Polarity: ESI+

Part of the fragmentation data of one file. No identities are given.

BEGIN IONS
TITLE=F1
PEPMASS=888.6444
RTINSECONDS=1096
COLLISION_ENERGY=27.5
184.073 100
146.981 91
END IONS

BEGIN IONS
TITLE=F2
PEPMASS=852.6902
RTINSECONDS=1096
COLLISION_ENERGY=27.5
184.073 100
146.981 76
86.096 58
95.085 38
595.469 35
81.070 33
END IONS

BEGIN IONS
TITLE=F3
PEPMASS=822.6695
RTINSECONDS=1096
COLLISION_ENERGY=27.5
184.073 100
86.096 19
146.982 6
END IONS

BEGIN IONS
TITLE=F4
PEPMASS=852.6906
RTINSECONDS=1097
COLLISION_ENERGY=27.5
184.073 100
146.981 92
86.096 71
95.086 42
595.472 41
END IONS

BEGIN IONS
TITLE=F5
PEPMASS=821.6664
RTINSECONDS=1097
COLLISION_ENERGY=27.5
184.073 100
86.096 34
146.982 13
END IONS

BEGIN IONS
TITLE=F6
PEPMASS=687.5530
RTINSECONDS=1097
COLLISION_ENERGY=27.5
687.548 100
95.085 69
57.070 54
81.070 54
487.373 51
71.085 46
90.976 46
619.524 41
109.101 34
85.101 34
END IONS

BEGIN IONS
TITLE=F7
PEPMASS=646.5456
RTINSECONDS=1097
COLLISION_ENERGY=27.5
646.544 100
280.262 8
98.345 8
60.056 8
END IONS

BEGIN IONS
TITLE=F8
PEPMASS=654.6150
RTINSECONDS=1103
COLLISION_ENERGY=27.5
654.613 100
END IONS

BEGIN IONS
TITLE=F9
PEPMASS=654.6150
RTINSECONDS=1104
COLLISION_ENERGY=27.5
654.619 100
END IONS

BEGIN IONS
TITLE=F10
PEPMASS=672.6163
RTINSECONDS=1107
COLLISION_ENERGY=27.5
672.619 100
END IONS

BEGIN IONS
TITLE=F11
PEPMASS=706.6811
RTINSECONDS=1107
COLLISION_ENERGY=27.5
59.061 100
60.056 79
264.267 10
184.073 8
252.267 1
END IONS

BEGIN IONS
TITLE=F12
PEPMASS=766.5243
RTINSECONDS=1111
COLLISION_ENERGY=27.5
184.073 100
102.128 53
END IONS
